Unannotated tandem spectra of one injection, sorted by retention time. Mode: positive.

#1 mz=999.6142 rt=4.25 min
m/e       I
279.008   0.03
313.029   0.03
327.239   0.04
328.252   0.03
344.149   0.03
349.248   0.03
353.213   0.03
396.040   0.03
503.462   0.03
508.251   0.03
508.765   0.04
509.286   0.04
511.287   1.00
512.292   0.30
513.292   0.11
537.311   0.04
665.356   0.03
920.106   0.03

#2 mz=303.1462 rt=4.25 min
m/e       I
107.088   0.05
131.004   0.05
156.034   0.05
158.999   0.04
175.022   0.04
178.845   0.05
198.094   0.07
215.099   0.04
222.093   0.06
227.089   0.04
255.123   0.05
264.128   1.00
265.126   0.06
266.126   0.07
272.879   0.04
272.925   0.05
293.053   0.05
301.272   0.05

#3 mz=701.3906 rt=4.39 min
m/e       I
142.992   0.28
226.948   0.29
228.052   0.32
345.158   0.27
376.188   0.37
389.222   0.30
398.849   0.31
402.894   0.27
493.297   0.29
497.097   0.27
520.851   0.31
539.319   1.00
540.320   0.45
540.393   0.26
541.312   0.40
647.257   0.32
668.290   0.28
699.323   0.40

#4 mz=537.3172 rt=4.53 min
m/e       I
200.933   0.65
203.053   0.90
287.188   0.78
323.190   0.65
327.199   0.84
348.256   0.62
353.175   0.66
358.220   0.63
362.807   0.75
373.125   0.62
442.238   0.77
493.509   0.84
498.486   0.66
511.932   0.66
520.019   0.82
521.200   0.66
529.497   0.85
535.285   1.00

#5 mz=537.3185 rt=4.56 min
m/e       I
99.056    0.71
128.952   0.79
196.976   0.74
233.011   0.84
246.916   0.75
249.110   0.75
275.037   0.74
287.054   0.72
315.191   0.71
347.673   0.95
365.131   0.75
404.085   0.72
457.965   0.79
480.479   0.72
491.147   0.79
499.153   0.74
504.838   1.00
528.495   0.72

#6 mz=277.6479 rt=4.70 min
m/e       I
130.999   0.62
133.080   0.39
134.997   0.44
135.114   1.00
140.984   0.57
149.009   0.39
156.035   0.44
157.005   0.42
175.109   0.46
179.930   0.45
189.126   0.40
195.913   0.62
196.111   0.43
197.105   0.41
221.169   0.41
240.103   0.41
245.227   0.43
268.132   0.46

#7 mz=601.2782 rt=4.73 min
m/e       I
151.075   0.32
198.148   0.32
249.169   0.38
270.981   1.00
302.164   0.33
317.184   0.32
345.014   0.32
369.173   0.37
463.124   0.45
470.416   0.32
479.210   0.33
486.996   0.32
498.246   0.37
499.549   0.35
507.498   0.32
537.305   0.35
545.228   0.32
553.294   0.54

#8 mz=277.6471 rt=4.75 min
m/e       I
109.018   0.58
109.097   0.52
122.105   0.88
131.004   0.52
136.127   0.53
147.031   1.00
153.919   0.59
158.996   0.86
161.138   0.65
197.115   0.56
201.010   0.78
219.019   0.55
219.178   0.55
221.121   0.51
233.041   0.52
238.108   0.50
268.136   0.57
270.079   0.51

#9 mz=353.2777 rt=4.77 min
m/e       I
68.917    0.10
107.086   0.19
123.116   0.19
137.130   0.14
159.116   0.14
163.150   0.28
173.132   0.19
201.163   0.12
233.226   0.23
243.207   0.41
244.216   0.11
261.219   1.00
262.228   0.18
263.220   0.13
277.137   0.16
279.234   0.11
280.236   0.11
335.257   0.27

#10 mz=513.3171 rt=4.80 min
m/e       I
95.084    0.14
121.100   0.31
145.101   0.20
147.116   0.21
161.137   0.14
163.149   0.16
185.045   0.14
191.156   0.15
243.210   0.30
244.211   0.26
261.220   0.94
262.222   0.23
335.262   0.27
353.267   1.00
354.268   0.21
405.262   0.15
497.309   0.18
511.288   0.38

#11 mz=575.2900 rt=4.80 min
m/e       I
113.992   0.17
115.042   0.24
201.089   0.18
239.237   0.20
242.123   0.18
273.247   0.17
313.271   0.46
331.281   0.53
332.291   0.22
338.169   0.18
341.050   0.30
342.052   0.23
345.842   0.22
346.079   0.22
353.263   1.00
353.377   0.22
529.263   0.53
561.270   0.21

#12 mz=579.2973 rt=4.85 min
m/e       I
149.021   0.07
212.977   0.04
230.989   0.09
232.998   0.07
240.028   0.05
249.005   0.11
264.968   0.04
313.279   0.05
326.016   0.04
341.049   0.08
353.264   1.00
354.266   0.16
355.264   0.05
466.208   0.04
513.294   0.12
535.274   0.04
561.255   0.06
563.270   0.04

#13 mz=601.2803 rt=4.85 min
m/e       I
119.083   0.25
162.933   0.24
198.967   0.23
217.127   0.23
270.985   1.00
271.996   0.50
288.994   0.38
302.981   0.22
307.002   0.26
320.264   0.23
345.024   0.40
346.023   0.25
513.293   0.28
513.324   0.25
550.020   0.24
570.691   0.22
581.257   0.26
598.316   0.23

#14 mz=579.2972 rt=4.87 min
m/e       I
133.031   0.07
157.103   0.03
212.983   0.06
230.994   0.05
243.111   0.04
245.227   0.04
249.006   0.06
253.124   0.03
288.925   0.04
341.056   0.07
353.265   1.00
354.269   0.20
355.273   0.04
391.255   0.03
481.318   0.03
535.887   0.03
561.267   0.13
562.262   0.05

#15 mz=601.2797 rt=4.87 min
m/e       I
124.986   0.15
135.020   0.16
198.975   0.16
228.977   0.31
239.231   0.18
260.999   0.14
270.984   1.00
313.276   0.16
316.054   0.23
343.033   0.41
345.030   0.36
427.279   0.16
448.108   0.15
462.092   0.15
537.274   0.15
545.284   0.15
598.242   0.18
599.229   0.32

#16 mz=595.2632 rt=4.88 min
m/e       I
124.989   0.30
166.999   0.31
182.994   0.29
192.948   0.24
228.946   0.18
228.969   0.23
242.926   0.20
246.962   0.25
247.122   0.18
260.996   0.33
264.968   1.00
265.975   0.23
282.982   0.41
295.190   0.27
313.207   0.34
341.232   0.23
369.232   0.26
513.305   0.18

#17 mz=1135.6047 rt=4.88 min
m/e       I
149.018   0.06
230.992   0.05
232.990   0.06
249.003   0.06
353.266   0.42
354.273   0.15
355.277   0.08
513.308   0.23
514.295   0.08
521.078   0.05
561.263   0.06
575.336   0.06
579.276   1.00
580.278   0.44
581.275   0.17
601.256   0.05
788.248   0.06
968.141   0.05

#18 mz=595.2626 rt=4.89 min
m/e       I
162.927   0.18
182.999   0.54
201.004   0.34
206.962   0.25
219.022   0.35
246.960   0.48
264.968   1.00
282.975   0.60
295.193   0.52
296.193   0.23
300.986   0.28
313.203   0.63
331.216   0.32
357.019   0.38
369.233   0.28
375.021   0.21
577.225   0.25
592.328   0.19

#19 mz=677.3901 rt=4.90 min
m/e       I
166.090   0.24
182.997   0.26
265.893   0.28
266.000   0.31
279.111   0.23
300.979   0.23
328.995   0.22
347.093   0.54
383.195   0.23
486.891   0.21
515.316   1.00
516.328   0.80
595.264   0.41
597.252   0.45
599.239   0.29
601.261   0.50
658.158   0.24
659.263   0.30

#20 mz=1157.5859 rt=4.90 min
m/e       I
136.988   0.06
331.287   0.06
411.282   0.06
473.261   0.06
545.359   0.06
579.285   0.08
595.245   0.08
596.239   0.06
601.168   0.06
601.261   1.00
602.265   0.32
603.256   0.13
787.371   0.08
892.398   0.07
901.583   0.06
917.060   0.06
974.405   0.06
1132.829  0.07

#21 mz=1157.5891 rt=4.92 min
m/e       I
287.232   0.05
353.265   0.05
379.976   0.05
409.181   0.05
514.303   0.04
595.246   0.05
596.242   0.08
597.250   0.08
601.260   1.00
602.267   0.17
603.264   0.08
604.280   0.06
606.263   0.05
626.226   0.05
751.535   0.05
907.394   0.05
1042.562  0.05
1153.519  0.05

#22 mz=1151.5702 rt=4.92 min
m/e       I
501.209   0.08
513.315   0.12
565.999   0.10
580.273   0.13
593.274   0.08
595.243   1.00
596.245   0.41
597.246   0.22
597.306   0.10
598.255   0.09
601.260   0.48
602.274   0.11
613.264   0.13
755.145   0.10
803.246   0.10
804.272   0.08
925.526   0.20
926.499   0.09

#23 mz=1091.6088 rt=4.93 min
m/e       I
179.183   0.09
191.004   0.08
239.236   0.11
313.278   0.12
513.302   0.11
537.300   0.30
538.262   0.07
539.287   1.00
540.291   0.31
541.285   0.14
595.258   0.08
596.249   0.09
597.248   0.11
601.260   0.33
603.274   0.08
635.177   0.07
1066.122  0.08
1091.605  0.14

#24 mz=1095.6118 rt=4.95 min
m/e       I
137.135   0.07
190.994   0.10
239.235   0.08
240.238   0.11
257.248   0.08
313.272   0.07
315.293   0.06
537.296   0.15
539.286   1.00
540.291   0.22
541.289   0.19
543.125   0.07
601.258   0.12
602.256   0.11
603.283   0.07
617.244   0.06
963.242   0.07
1028.817  0.07

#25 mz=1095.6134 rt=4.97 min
m/e       I
136.993   0.06
211.001   0.09
239.194   0.06
239.234   0.09
240.297   0.05
265.030   0.05
301.925   0.05
313.274   0.17
333.177   0.05
537.293   0.09
538.308   0.07
539.287   1.00
540.289   0.46
540.351   0.05
541.288   0.14
542.343   0.05
601.261   0.08
602.284   0.06

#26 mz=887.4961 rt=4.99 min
m/e       I
230.992   0.10
329.168   0.08
331.186   0.07
331.269   0.08
353.264   0.26
385.904   0.07
421.225   0.08
501.241   0.07
579.277   0.24
580.276   0.21
581.272   0.07
598.268   0.08
601.262   1.00
602.264   0.21
603.273   0.11
763.283   0.09
843.348   0.07
861.862   0.09

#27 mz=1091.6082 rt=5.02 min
m/e       I
123.119   0.07
127.043   0.08
133.002   0.06
239.235   0.14
313.205   0.07
313.273   0.11
513.298   0.17
514.297   0.15
537.302   0.08
539.286   1.00
540.290   0.55
541.293   0.10
597.264   0.09
598.252   0.08
601.262   0.52
602.270   0.14
603.267   0.09
852.336   0.06

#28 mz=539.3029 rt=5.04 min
m/e       I
109.028   0.21
165.053   0.15
172.993   0.17
239.234   0.46
313.270   0.36
314.276   0.18
341.176   0.19
359.113   0.16
376.682   0.18
437.163   0.15
469.268   0.16
498.486   0.25
498.979   0.16
507.498   0.17
519.575   0.17
528.491   0.18
537.242   0.25
537.303   1.00

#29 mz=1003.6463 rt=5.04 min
m/e       I
237.225   0.05
337.174   0.05
389.128   0.04
412.222   0.04
443.276   0.05
461.245   0.05
513.302   1.00
513.416   0.05
514.306   0.35
515.307   0.17
516.310   0.04
617.234   0.04
633.332   0.04
651.217   0.05
805.347   0.04
844.915   0.04
862.387   0.04
947.127   0.04

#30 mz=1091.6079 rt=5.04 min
m/e       I
99.044    0.08
164.989   0.08
209.007   0.08
239.238   0.10
313.273   0.11
513.304   0.20
517.445   0.07
539.286   1.00
540.284   0.16
541.293   0.19
596.254   0.28
597.246   0.10
601.260   0.81
602.258   0.42
602.324   0.10
604.253   0.07
1087.565  0.09
1088.535  0.07

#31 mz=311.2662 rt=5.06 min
m/e       I
101.017   0.09
107.082   0.08
173.128   0.15
191.922   0.08
195.142   0.09
207.098   1.00
208.099   0.13
237.225   0.16
239.813   0.08
257.201   0.10
257.254   0.11
265.135   0.11
267.244   0.09
269.138   0.08
292.212   0.09
307.145   0.09
309.129   0.15
309.206   0.30

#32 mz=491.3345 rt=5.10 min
m/e       I
121.101   0.15
135.117   0.23
137.131   0.12
149.131   0.11
153.125   0.09
163.150   0.10
211.067   0.06
219.210   0.44
220.215   0.10
237.220   1.00
238.224   0.25
255.230   0.26
311.256   0.64
312.259   0.15
329.268   0.67
330.271   0.20
331.265   0.07
473.313   0.08

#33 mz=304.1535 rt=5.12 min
m/e       I
122.112   0.09
131.006   0.07
147.035   0.07
155.104   0.07
156.033   0.23
158.997   0.08
161.099   0.08
166.971   0.08
191.093   0.07
203.020   0.08
235.054   0.08
256.116   0.08
257.127   0.10
265.137   1.00
265.251   0.10
266.147   0.06
266.178   0.06
274.156   0.09

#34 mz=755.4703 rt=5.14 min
m/e       I
230.107   0.08
265.138   0.31
274.148   0.10
346.168   0.16
428.098   0.08
429.270   0.11
429.762   0.11
510.295   1.00
510.569   0.07
510.795   0.36
511.303   0.19
511.792   0.12
512.294   0.07
512.788   0.07
513.296   0.11
514.307   0.10
529.277   0.07
562.251   0.08

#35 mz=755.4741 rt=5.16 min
m/e       I
262.812   0.03
265.136   0.18
275.047   0.05
293.180   0.05
346.165   0.04
383.195   0.04
429.267   0.19
429.770   0.05
510.293   1.00
510.796   0.60
511.296   0.31
512.289   0.05
512.784   0.05
513.299   0.07
514.029   0.03
530.278   0.04
530.771   0.03
678.728   0.03

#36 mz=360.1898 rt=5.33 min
m/e       I
91.058    0.88
102.968   0.66
124.990   0.78
139.116   0.87
146.023   0.79
187.144   0.76
193.083   0.74
219.049   0.70
228.059   0.76
247.170   0.63
259.202   0.64
279.155   0.68
303.206   0.75
304.142   0.63
321.216   0.66
331.164   0.78
357.196   0.68
357.298   1.00

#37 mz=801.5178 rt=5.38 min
m/e       I
150.101   0.76
201.043   0.71
226.949   0.71
239.237   0.76
257.088   0.69
319.228   0.79
328.912   0.74
381.156   0.81
404.949   0.84
447.143   0.83
453.313   0.72
539.317   0.67
601.259   0.67
620.764   1.00
669.257   0.74
707.183   0.69
766.221   0.74
799.372   0.71

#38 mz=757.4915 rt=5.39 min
m/e       I
104.999   0.75
252.900   0.81
263.952   0.79
309.245   0.96
373.164   0.98
455.281   0.77
467.184   0.81
478.483   1.00
552.745   0.71
561.194   0.73
623.216   0.79
634.916   0.75
636.371   0.94
669.478   0.75
675.734   0.75
687.460   0.96
689.157   0.75
743.417   0.79

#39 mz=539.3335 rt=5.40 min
m/e       I
203.052   0.34
221.228   0.22
254.072   0.20
259.073   0.36
311.123   0.20
402.913   0.22
443.884   0.25
458.229   0.22
473.914   0.23
481.190   0.23
489.485   0.25
494.937   0.24
498.490   0.40
498.993   0.52
507.484   0.40
519.013   0.24
521.204   0.22
537.296   1.00

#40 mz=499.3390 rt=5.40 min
m/e       I
177.156   0.23
183.066   0.21
187.114   0.21
225.188   0.25
226.957   0.30
243.223   0.27
263.234   0.52
268.873   0.20
335.127   0.25
337.272   1.00
342.041   0.23
379.283   0.22
380.174   0.22
391.262   0.20
412.170   0.24
416.183   0.23
420.131   0.20
497.296   0.20

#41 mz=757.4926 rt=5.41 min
m/e       I
107.080   0.75
107.967   0.70
177.090   0.77
193.090   0.90
209.837   0.78
217.071   0.67
230.112   0.70
313.275   0.73
314.277   0.78
358.996   0.68
377.250   0.68
480.898   0.78
576.514   0.68
595.239   0.70
653.417   0.68
654.944   0.72
729.118   1.00
754.516   0.77

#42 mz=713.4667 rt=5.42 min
m/e       I
131.051   0.78
158.962   0.93
226.951   0.86
227.128   0.79
287.135   0.76
305.168   1.00
306.996   0.76
343.227   0.88
418.233   0.76
439.105   0.86
440.144   0.76
463.339   0.76
492.149   0.86
554.286   0.83
599.642   0.76
633.348   0.88
647.465   0.97
667.128   0.98

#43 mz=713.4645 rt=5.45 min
m/e       I
148.969   0.55
196.011   0.58
231.140   0.58
243.109   0.65
283.029   0.62
331.164   0.63
352.215   0.56
416.017   0.56
574.816   0.60
601.262   0.91
602.814   0.77
607.121   0.72
624.236   0.76
665.335   0.64
709.493   1.00
710.413   0.90
710.503   0.79
711.910   0.67

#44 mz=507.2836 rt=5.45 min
m/e       I
145.096   0.31
176.992   1.00
195.004   0.74
220.114   0.34
269.044   0.37
288.928   0.32
289.178   0.38
313.269   0.70
329.267   0.51
350.164   0.35
409.339   0.32
413.193   0.33
415.218   0.51
419.157   0.43
467.262   0.34
476.709   0.37
488.249   0.33
505.269   0.31

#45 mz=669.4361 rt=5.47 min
m/e       I
50.899    0.35
196.133   0.35
201.114   0.33
204.934   0.35
207.105   0.29
217.162   0.33
261.112   0.32
295.191   0.29
339.139   0.31
402.195   0.29
536.145   0.33
561.774   0.30
582.159   0.36
595.243   1.00
601.252   0.90
602.267   0.42
611.080   0.33
666.431   0.29

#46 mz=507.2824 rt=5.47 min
m/e       I
62.988    0.30
176.990   0.31
177.111   0.37
195.003   1.00
196.002   0.26
205.082   0.33
222.052   0.31
237.219   0.33
269.032   0.76
314.280   0.27
330.281   0.27
428.251   0.26
432.172   0.26
444.207   0.39
454.195   0.42
457.203   0.38
498.282   0.29
503.283   0.27

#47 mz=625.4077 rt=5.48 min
m/e       I
190.170   0.56
200.105   0.56
241.118   0.52
249.132   0.74
303.137   1.00
315.174   0.68
329.244   0.51
406.866   0.62
425.159   0.49
446.900   0.48
462.850   0.63
478.845   0.48
492.285   0.49
499.754   0.48
538.243   0.52
567.231   0.58
581.237   0.61
622.402   0.52

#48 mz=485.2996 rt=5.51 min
m/e       I
139.116   0.03
145.012   0.03
155.007   0.12
176.077   0.03
227.089   0.03
247.055   0.04
269.066   0.03
280.007   0.03
300.116   0.04
301.117   0.03
313.272   1.00
314.272   0.22
366.372   0.03
393.236   0.08
438.180   0.03
443.365   0.03
449.267   0.12
467.266   0.06

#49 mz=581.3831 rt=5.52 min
m/e       I
142.056   0.11
214.118   0.08
262.093   0.08
265.251   0.15
266.251   0.13
281.183   0.08
323.030   0.08
339.285   0.22
340.290   0.19
353.266   0.48
357.298   0.45
358.302   0.22
449.036   0.08
487.774   0.09
507.144   0.07
513.307   0.17
523.234   0.08
579.278   1.00

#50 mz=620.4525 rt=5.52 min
m/e       I
149.054   0.92
163.116   0.78
171.062   0.84
197.132   0.62
221.139   0.67
233.196   1.00
255.167   0.62
260.202   0.64
274.166   0.75
303.151   0.66
333.170   0.73
334.880   0.61
337.119   0.73
357.013   0.70
420.196   0.66
490.265   0.73
527.823   0.73
604.404   0.81

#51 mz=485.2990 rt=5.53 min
m/e       I
72.027    0.04
98.988    0.03
155.008   0.07
173.020   0.03
229.044   0.04
231.043   0.04
239.240   0.05
247.052   0.11
289.145   0.04
313.273   1.00
314.277   0.12
389.179   0.04
393.233   0.10
406.168   0.04
409.186   0.04
412.089   0.04
449.265   0.07
450.271   0.07

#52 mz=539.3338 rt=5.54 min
m/e       I
127.034   0.05
134.053   0.04
163.116   0.04
200.099   0.04
225.953   0.04
247.235   0.04
287.146   0.06
382.868   0.04
425.217   0.06
489.477   0.04
493.253   0.04
498.251   0.04
498.491   0.05
507.493   0.04
507.987   0.04
525.954   0.04
535.716   0.04
537.338   1.00

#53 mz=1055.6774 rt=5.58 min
m/e       I
198.972   0.03
332.861   0.03
485.807   0.03
511.158   0.03
523.297   0.03
531.212   0.04
536.310   0.03
538.788   0.03
539.317   1.00
540.321   0.29
540.390   0.06
541.324   0.13
542.331   0.03
543.408   0.03
745.665   0.04
885.823   0.04
990.141   0.04
1010.143  0.04

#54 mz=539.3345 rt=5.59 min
m/e       I
498.495   0.02
536.310   0.09
536.810   0.07
537.339   1.00

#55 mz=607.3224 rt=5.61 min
m/e       I
113.002   0.08
134.108   0.09
180.189   0.10
197.012   0.10
197.082   0.09
249.019   0.13
331.186   0.15
354.051   0.08
379.281   0.17
509.747   0.08
539.318   1.00
540.320   0.41
541.313   0.10
555.805   0.08
558.289   0.13
561.303   0.12
589.266   0.09
605.301   0.48

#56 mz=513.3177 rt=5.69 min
m/e       I
155.042   0.40
191.170   0.48
193.162   0.43
245.227   0.50
259.070   0.41
263.235   0.65
297.138   0.47
339.284   1.00
339.337   0.46
355.285   0.76
397.257   0.55
434.811   0.51
489.234   0.42
499.322   0.68
504.243   0.49
510.335   0.48
510.798   0.53
511.302   0.50

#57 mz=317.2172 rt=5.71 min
m/e       I
97.863    0.28
119.092   0.17
136.063   0.17
156.037   0.22
159.115   0.18
162.976   0.37
180.988   0.17
211.079   0.17
221.181   0.17
224.836   0.17
228.955   0.18
240.989   0.17
253.080   0.25
276.160   0.18
278.139   0.28
302.216   0.34
315.222   1.00
315.304   0.18

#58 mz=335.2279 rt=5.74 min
m/e       I
131.003   0.07
135.078   0.21
146.049   0.08
150.130   0.07
152.085   0.08
157.068   0.06
175.120   0.07
179.961   0.07
206.126   1.00
207.129   0.24
217.118   0.08
222.972   0.07
225.132   0.07
238.119   0.08
247.126   0.13
265.134   0.08
302.669   0.07
320.688   0.07

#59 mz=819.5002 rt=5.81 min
m/e       I
203.041   0.07
226.951   0.03
228.961   0.04
321.144   0.18
322.144   0.05
389.167   0.03
421.230   1.00
421.315   0.04
422.233   0.28
423.243   0.09
431.204   0.04
467.210   0.04
527.317   0.06
527.374   0.03
528.318   0.03
539.292   0.05
555.654   0.04
778.600   0.04

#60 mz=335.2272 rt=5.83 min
m/e       I
141.092   0.09
161.134   0.10
175.106   0.33
195.095   0.13
199.146   0.09
207.098   1.00
208.101   0.10
219.129   0.12
229.214   0.09
247.128   0.57
248.130   0.23
257.989   0.09
258.282   0.10
263.233   0.09
276.233   0.09
294.236   0.09
317.207   0.15
318.220   0.09

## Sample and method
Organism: Cyanobacteria
Acquired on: maXis
Preparation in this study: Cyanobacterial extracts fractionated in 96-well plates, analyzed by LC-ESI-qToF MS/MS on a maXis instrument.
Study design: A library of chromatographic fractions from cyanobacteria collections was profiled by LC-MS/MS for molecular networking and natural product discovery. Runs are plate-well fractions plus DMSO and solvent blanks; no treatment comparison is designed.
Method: LC-ESI-qToF MS/MS, maXis
Data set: Cyanobacteria
MassIVE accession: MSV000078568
